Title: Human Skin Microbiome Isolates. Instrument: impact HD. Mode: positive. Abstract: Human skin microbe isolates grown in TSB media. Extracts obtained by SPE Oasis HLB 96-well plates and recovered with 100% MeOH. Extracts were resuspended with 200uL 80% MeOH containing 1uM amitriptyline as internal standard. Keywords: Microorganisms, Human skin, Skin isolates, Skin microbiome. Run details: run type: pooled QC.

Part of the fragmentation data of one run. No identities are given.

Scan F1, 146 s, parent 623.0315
289.930 = 5
331.944 = 9
351.950 = 6
353.947 = 4
393.964 = 19
395.959 = 4
413.970 = 12
415.967 = 11
455.982 = 16
457.978 = 4
475.990 = 17
477.985 = 30
540.004 = 81
541.008 = 9
558.015 = 27
623.032 = 100

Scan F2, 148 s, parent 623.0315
269.923 = 4
289.931 = 5
331.944 = 10
351.950 = 7
373.956 = 4
393.964 = 18
413.971 = 11
415.966 = 11
455.982 = 16
457.978 = 5
475.989 = 21
477.985 = 31
478.983 = 4
540.004 = 87
541.007 = 9
558.015 = 28
623.032 = 100

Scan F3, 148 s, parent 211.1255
70.029 = 67
86.063 = 27
92.989 = 15
98.028 = 64
104.983 = 7
110.030 = 6
111.998 = 9
112.961 = 7
114.062 = 34
116.984 = 6
122.995 = 21
127.059 = 8
130.974 = 11
132.980 = 7
134.997 = 23
137.045 = 8
138.102 = 79
149.014 = 6
153.041 = 16
154.050 = 100
155.055 = 10
155.130 = 17
166.098 = 15
183.127 = 36
184.133 = 6
194.096 = 14
197.109 = 8
211.125 = 91

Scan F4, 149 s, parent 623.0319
287.935 = 4
289.930 = 4
331.944 = 10
351.950 = 7
353.945 = 4
393.964 = 18
413.970 = 11
415.966 = 11
455.982 = 16
457.978 = 4
475.989 = 18
477.985 = 33
478.985 = 4
540.004 = 81
541.007 = 9
558.015 = 28
623.031 = 100

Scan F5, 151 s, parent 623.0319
269.923 = 4
287.934 = 4
289.930 = 7
329.948 = 4
331.943 = 9
351.951 = 7
393.963 = 19
413.971 = 11
415.965 = 11
455.983 = 15
457.978 = 5
475.990 = 20
477.985 = 32
478.981 = 4
540.004 = 88
541.006 = 10
558.015 = 30
623.031 = 100

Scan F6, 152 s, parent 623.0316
289.931 = 5
331.943 = 9
333.940 = 4
351.951 = 7
353.946 = 4
373.957 = 4
393.963 = 17
413.971 = 13
415.966 = 11
455.983 = 15
457.979 = 5
475.989 = 18
477.986 = 32
540.004 = 81
541.006 = 8
558.014 = 29
623.032 = 100

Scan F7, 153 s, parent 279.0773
65.002 = 2
92.017 = 25
93.023 = 3
95.028 = 5
107.030 = 2
108.014 = 62
109.018 = 4
110.030 = 4
122.043 = 9
123.050 = 3
124.059 = 100
125.044 = 3
125.062 = 6
155.987 = 50
156.990 = 3
186.012 = 28
204.024 = 65
205.026 = 6
206.022 = 2
213.095 = 22
214.097 = 2
279.077 = 14

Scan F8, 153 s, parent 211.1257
70.029 = 67
72.010 = 7
86.064 = 20
92.987 = 5
98.029 = 45
98.945 = 5
99.030 = 6
110.030 = 9
113.004 = 4
114.062 = 25
115.067 = 5
122.996 = 14
130.975 = 9
134.995 = 14
137.045 = 4
138.102 = 83
139.105 = 8
148.986 = 7
153.042 = 13
154.049 = 100
155.054 = 8
155.130 = 20
166.100 = 7
167.131 = 4
183.128 = 44
194.097 = 5
209.108 = 6
211.124 = 80

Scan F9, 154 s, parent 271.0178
65.002 = 4
80.015 = 2
92.017 = 49
93.020 = 2
108.014 = 100
109.018 = 6
110.030 = 7
115.999 = 12
155.987 = 70
156.990 = 4
157.984 = 3

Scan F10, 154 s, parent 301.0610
110.029 = 3
130.975 = 5
145.036 = 14
146.043 = 6
148.988 = 4
155.988 = 3
164.963 = 3
204.022 = 3
206.976 = 3
207.998 = 3
209.041 = 3
226.011 = 10
279.079 = 6
301.062 = 100

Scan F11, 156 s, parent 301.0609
130.974 = 5
141.112 = 4
145.035 = 17
146.043 = 7
148.987 = 5
155.987 = 6
198.032 = 3
211.121 = 4
226.004 = 6
279.080 = 7
289.995 = 4
301.062 = 100

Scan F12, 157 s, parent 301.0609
145.035 = 17
146.045 = 5
164.961 = 6
167.067 = 3
204.025 = 5
206.975 = 3
226.008 = 10
271.019 = 3
279.081 = 8
301.062 = 100

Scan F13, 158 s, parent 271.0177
65.002 = 4
80.016 = 3
92.017 = 51
93.021 = 3
108.014 = 100
109.018 = 6
110.030 = 7
115.999 = 13
155.987 = 70
156.990 = 4

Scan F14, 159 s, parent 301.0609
92.016 = 5
112.963 = 5
124.059 = 5
130.976 = 11
133.076 = 6
135.000 = 5
145.039 = 14
145.942 = 5
146.042 = 7
148.988 = 5
155.990 = 12
164.961 = 7
207.997 = 5
209.041 = 7
226.010 = 13
301.060 = 100

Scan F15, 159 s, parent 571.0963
155.988 = 4
226.007 = 3
279.078 = 3
293.001 = 14
301.060 = 100
302.064 = 17
303.060 = 4
344.991 = 3
363.001 = 8

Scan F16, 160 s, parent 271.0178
65.002 = 6
80.015 = 3
92.017 = 52
93.021 = 4
108.014 = 100
109.018 = 5
110.030 = 8
115.999 = 12
130.974 = 6
148.988 = 4
155.987 = 54
156.990 = 3
167.001 = 2

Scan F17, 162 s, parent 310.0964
130.975 = 5
166.998 = 2
182.039 = 14
183.042 = 3
210.036 = 27
210.073 = 20
211.041 = 2
211.078 = 2
238.070 = 100
239.072 = 16
282.063 = 67
283.066 = 8
310.095 = 49

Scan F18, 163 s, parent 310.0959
130.974 = 4
148.989 = 2
166.999 = 2
182.038 = 8
210.036 = 29
210.073 = 20
211.039 = 5
211.076 = 4
236.052 = 3
238.070 = 100
239.073 = 13
282.063 = 69
283.065 = 15
310.095 = 43

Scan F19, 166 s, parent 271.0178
92.017 = 35
98.945 = 7
100.960 = 10
108.014 = 88
110.030 = 6
112.962 = 16
115.998 = 19
117.995 = 5
130.974 = 100
136.988 = 5
148.987 = 79
155.986 = 53
167.000 = 33
176.985 = 24
194.997 = 10
211.124 = 16
226.068 = 5
238.069 = 5

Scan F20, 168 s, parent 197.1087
70.029 = 33
72.045 = 6
72.902 = 4
92.987 = 3
98.029 = 36
98.944 = 8
100.046 = 9
106.977 = 3
111.998 = 8
116.957 = 4
124.085 = 33
124.991 = 10
130.973 = 4
132.933 = 7
136.071 = 3
137.045 = 4
141.112 = 12
148.990 = 4
150.942 = 7
153.044 = 6
153.118 = 3
154.049 = 100
155.055 = 9
169.073 = 4
169.111 = 29
170.112 = 3
180.081 = 5
197.109 = 29

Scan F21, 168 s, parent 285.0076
65.002 = 3
92.017 = 44
93.020 = 3
108.014 = 100
109.018 = 6
110.030 = 7
129.990 = 8
130.976 = 3
131.987 = 3
148.987 = 3
155.987 = 92
156.991 = 5
157.984 = 3

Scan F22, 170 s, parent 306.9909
108.015 = 13
130.975 = 5
134.997 = 9
148.989 = 5
155.989 = 9
182.039 = 11
197.109 = 5
205.017 = 5
210.036 = 23
210.075 = 14
217.996 = 5
236.055 = 5
238.070 = 100
282.061 = 41
306.986 = 9

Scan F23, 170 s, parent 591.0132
108.015 = 3
155.987 = 16
285.008 = 9
287.006 = 4
306.991 = 100
307.993 = 14
308.988 = 31
322.958 = 2
325.002 = 6
340.967 = 3
358.980 = 6
360.977 = 2
376.991 = 10
378.989 = 5

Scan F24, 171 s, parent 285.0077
65.002 = 5
80.015 = 2
92.017 = 53
93.021 = 3
108.014 = 100
109.018 = 6
110.030 = 7
129.990 = 9
131.988 = 3
155.987 = 68
156.990 = 4
157.984 = 2

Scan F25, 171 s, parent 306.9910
93.021 = 6
130.973 = 12
131.990 = 5
134.995 = 7
148.986 = 8
155.988 = 19
167.942 = 7
182.040 = 22
203.966 = 5
210.037 = 22
210.072 = 16
238.070 = 100
282.064 = 65
305.144 = 7

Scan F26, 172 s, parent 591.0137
108.015 = 3
155.988 = 21
285.006 = 13
286.012 = 2
287.006 = 5
306.990 = 100
307.994 = 15
308.988 = 33
309.991 = 3
322.957 = 3
325.001 = 6
340.967 = 4
358.980 = 7
360.979 = 3
376.992 = 14
378.990 = 6

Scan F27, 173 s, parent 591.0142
108.015 = 4
155.987 = 25
285.007 = 14
287.005 = 5
306.991 = 100
307.994 = 15
308.987 = 31
309.991 = 3
322.956 = 4
325.001 = 5
327.001 = 2
340.966 = 3
358.980 = 9
360.982 = 2
376.991 = 14
377.995 = 2
378.987 = 6

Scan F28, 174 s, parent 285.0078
65.002 = 4
80.015 = 3
92.017 = 49
108.015 = 100
109.018 = 5
110.031 = 9
129.990 = 10
130.975 = 3
131.987 = 2
155.987 = 58
156.990 = 3
157.984 = 3

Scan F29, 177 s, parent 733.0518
115.008 = 6
130.975 = 21
148.987 = 22
167.001 = 11
376.700 = 2
377.008 = 40
386.013 = 10
397.024 = 4
602.023 = 5
622.030 = 62
623.036 = 7
641.002 = 3
644.010 = 100
645.013 = 9

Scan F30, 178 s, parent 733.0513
115.009 = 4
130.975 = 23
131.979 = 2
148.987 = 20
150.990 = 2
167.000 = 14
185.011 = 2
223.029 = 3
376.701 = 3
377.009 = 38
386.015 = 12
397.019 = 5
602.020 = 9
622.029 = 64
623.033 = 8
641.005 = 4
644.010 = 100
645.013 = 11
697.986 = 2

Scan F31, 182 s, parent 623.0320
125.964 = 5
269.923 = 4
287.934 = 3
289.931 = 6
290.915 = 4
329.948 = 4
331.943 = 11
351.951 = 8
353.948 = 4
373.957 = 4
393.963 = 20
413.971 = 14
415.966 = 12
455.983 = 17
457.980 = 6
475.990 = 21
477.985 = 34
540.004 = 88
541.008 = 9
558.016 = 28
623.032 = 100

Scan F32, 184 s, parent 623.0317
269.922 = 4
287.934 = 4
289.931 = 6
290.915 = 4
291.926 = 4
329.947 = 4
331.943 = 11
351.950 = 8
353.947 = 5
373.956 = 4
393.963 = 23
395.959 = 4
413.970 = 14
415.966 = 12
455.983 = 19
457.980 = 7
475.989 = 20
477.986 = 37
478.986 = 4
540.004 = 90
541.005 = 10
558.015 = 31
623.032 = 100

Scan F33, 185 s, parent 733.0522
115.007 = 6
130.975 = 19
148.988 = 22
167.001 = 9
223.032 = 2
376.711 = 2
377.008 = 36
386.014 = 9
397.019 = 4
602.023 = 5
622.028 = 54
623.036 = 8
641.002 = 3
644.011 = 100
645.016 = 7
697.987 = 2

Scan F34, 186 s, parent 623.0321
125.964 = 4
269.923 = 4
287.935 = 4
289.931 = 6
290.914 = 4
291.926 = 4
329.948 = 4
331.943 = 12
351.950 = 8
353.946 = 4
373.955 = 4
393.963 = 21
395.960 = 4
413.970 = 14
415.965 = 12
455.983 = 18
457.979 = 6
475.989 = 21
477.986 = 34
478.980 = 4
540.004 = 93
541.007 = 10
558.015 = 28
623.032 = 100

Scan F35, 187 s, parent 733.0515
112.962 = 2
115.008 = 9
130.974 = 23
148.987 = 20
167.000 = 11
223.031 = 4
376.670 = 3
376.700 = 3
377.008 = 38
386.015 = 15
397.021 = 3
602.020 = 6
622.028 = 64
623.029 = 11
641.001 = 3
644.010 = 100
645.014 = 12

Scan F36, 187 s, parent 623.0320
269.923 = 5
287.936 = 4
289.931 = 7
290.915 = 4
291.925 = 4
329.947 = 4
331.943 = 12
351.950 = 9
353.946 = 5
373.957 = 5
393.963 = 23
395.961 = 4
413.970 = 15
415.966 = 14
455.983 = 19
457.980 = 6
475.989 = 22
477.985 = 37
540.004 = 97
541.008 = 12
558.015 = 32
623.031 = 100

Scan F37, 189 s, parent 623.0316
269.923 = 4
287.935 = 4
289.930 = 7
290.914 = 4
329.947 = 4
331.944 = 12
351.950 = 9
353.946 = 5
373.957 = 4
393.963 = 22
413.970 = 15
415.966 = 13
455.983 = 18
457.978 = 6
475.989 = 22
477.985 = 37
478.986 = 4
540.003 = 98
541.006 = 10
558.015 = 32
623.031 = 100

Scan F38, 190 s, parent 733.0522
115.009 = 4
130.974 = 24
134.968 = 2
148.987 = 18
150.984 = 2
167.000 = 11
185.014 = 2
223.030 = 4
376.713 = 2
377.008 = 36
386.011 = 13
397.021 = 5
602.024 = 10
622.028 = 73
623.035 = 10
641.505 = 2
644.010 = 100
645.015 = 10
677.993 = 3
698.000 = 2

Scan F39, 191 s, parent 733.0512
115.007 = 10
130.974 = 33
148.988 = 22
166.999 = 13
185.010 = 3
223.033 = 3
377.008 = 44
378.006 = 2
386.016 = 10
397.022 = 5
540.011 = 3
602.029 = 7
603.024 = 2
622.029 = 84
623.027 = 10
641.000 = 4
644.010 = 100
645.016 = 13
677.992 = 3
697.998 = 2

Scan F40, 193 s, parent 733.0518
115.007 = 10
130.975 = 34
148.988 = 18
167.000 = 15
223.032 = 4
348.998 = 2
376.701 = 5
377.010 = 45
386.014 = 11
397.023 = 7
602.019 = 10
622.026 = 82
623.029 = 6
641.003 = 6
644.011 = 100
645.010 = 9
679.977 = 2

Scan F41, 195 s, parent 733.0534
115.007 = 12
130.975 = 30
148.988 = 22
167.001 = 18
223.029 = 4
377.008 = 44
386.016 = 9
397.020 = 6
602.020 = 8
622.030 = 64
623.026 = 10
640.997 = 4
644.010 = 100
645.016 = 9
677.979 = 2
679.977 = 2
697.996 = 3

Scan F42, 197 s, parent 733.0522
115.008 = 9
130.974 = 25
148.987 = 21
167.001 = 8
377.009 = 36
386.014 = 13
397.019 = 5
602.023 = 7
622.029 = 63
623.033 = 8
641.005 = 5
644.011 = 100
645.015 = 14
697.997 = 3

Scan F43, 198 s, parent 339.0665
93.003 = 15
108.014 = 20
120.017 = 18
125.028 = 7
126.038 = 11
130.974 = 19
136.013 = 16
137.013 = 6
140.020 = 9
141.025 = 7
148.028 = 16
148.988 = 20
150.026 = 7
150.983 = 16
154.037 = 100
155.045 = 86
156.053 = 87
157.025 = 20
167.001 = 14
168.004 = 6
168.996 = 14
170.030 = 6
183.985 = 48
201.035 = 17
218.004 = 17
262.991 = 7
273.083 = 26
339.064 = 78

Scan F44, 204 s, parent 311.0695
92.017 = 19
93.023 = 2
108.014 = 46
109.018 = 3
110.030 = 3
127.023 = 5
141.028 = 6
154.037 = 12
155.045 = 7
155.987 = 35
156.053 = 100
157.025 = 3
157.056 = 6
173.036 = 11
218.005 = 7
230.063 = 5
245.087 = 11
311.069 = 13

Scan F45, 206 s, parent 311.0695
92.017 = 15
108.015 = 44
109.018 = 3
110.031 = 3
127.022 = 4
141.028 = 4
154.037 = 9
155.044 = 7
155.987 = 33
156.053 = 100
157.025 = 3
157.057 = 6
173.036 = 9
218.005 = 7
230.063 = 4
238.072 = 2
245.087 = 12
311.070 = 15

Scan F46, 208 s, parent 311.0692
92.017 = 16
93.023 = 3
99.025 = 2
108.015 = 39
110.031 = 3
127.023 = 7
130.975 = 4
141.029 = 6
148.987 = 2
154.036 = 11
155.044 = 3
155.988 = 36
156.053 = 100
156.991 = 3
157.022 = 3
157.056 = 7
173.036 = 8
218.004 = 8
230.062 = 4
238.071 = 4
245.086 = 9
311.068 = 14

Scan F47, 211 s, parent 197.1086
70.030 = 43
71.032 = 4
72.046 = 18
92.989 = 10
98.028 = 54
98.945 = 4
100.044 = 11
110.030 = 5
111.999 = 12
116.957 = 7
124.084 = 49
124.992 = 9
126.047 = 5
130.973 = 6
137.045 = 8
141.114 = 9
142.929 = 4
149.090 = 4
150.945 = 11
153.041 = 13
154.049 = 100
155.051 = 7
169.074 = 6
169.110 = 34
179.095 = 6
180.081 = 6
197.107 = 48

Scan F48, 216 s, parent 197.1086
70.029 = 62
72.045 = 18
83.982 = 5
92.987 = 7
98.028 = 56
98.944 = 6
100.044 = 12
111.999 = 6
124.085 = 48
125.089 = 11
126.051 = 8
130.975 = 11
132.932 = 11
137.043 = 6
141.115 = 15
148.987 = 8
150.945 = 12
152.080 = 8
153.041 = 22
154.049 = 100
155.006 = 7
155.053 = 18
169.075 = 5
169.110 = 35
170.115 = 5
180.078 = 12
195.093 = 9
197.108 = 67

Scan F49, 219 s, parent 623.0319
125.964 = 4
269.925 = 4
287.935 = 3
289.930 = 6
290.915 = 4
291.926 = 4
311.936 = 4
329.949 = 4
331.943 = 12
333.940 = 4
351.951 = 9
353.947 = 4
373.955 = 4
393.963 = 22
395.960 = 4
413.970 = 14
415.965 = 12
455.983 = 18
457.978 = 6
475.989 = 20
477.986 = 36
478.982 = 4
540.004 = 88
541.007 = 10
558.015 = 29
623.032 = 100

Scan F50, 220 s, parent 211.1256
70.029 = 71
71.033 = 7
83.981 = 12
86.064 = 28
92.988 = 15
96.983 = 7
98.028 = 75
100.045 = 6
111.998 = 15
114.062 = 44
122.995 = 9
127.060 = 10
130.974 = 11
138.031 = 7
138.102 = 75
139.106 = 10
148.987 = 12
153.043 = 16
154.049 = 89
155.054 = 10
155.130 = 16
166.099 = 8
167.002 = 10
183.128 = 51
194.099 = 8
197.106 = 14
209.111 = 7
211.126 = 100

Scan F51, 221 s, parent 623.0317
125.964 = 4
269.922 = 4
287.934 = 4
289.931 = 6
290.915 = 5
291.926 = 5
329.948 = 4
331.943 = 11
351.951 = 8
353.946 = 5
373.956 = 4
393.963 = 24
395.959 = 4
413.970 = 14
415.965 = 12
455.982 = 19
457.977 = 6
475.989 = 23
477.985 = 36
540.004 = 95
541.005 = 10
558.015 = 30
559.016 = 4
623.032 = 100
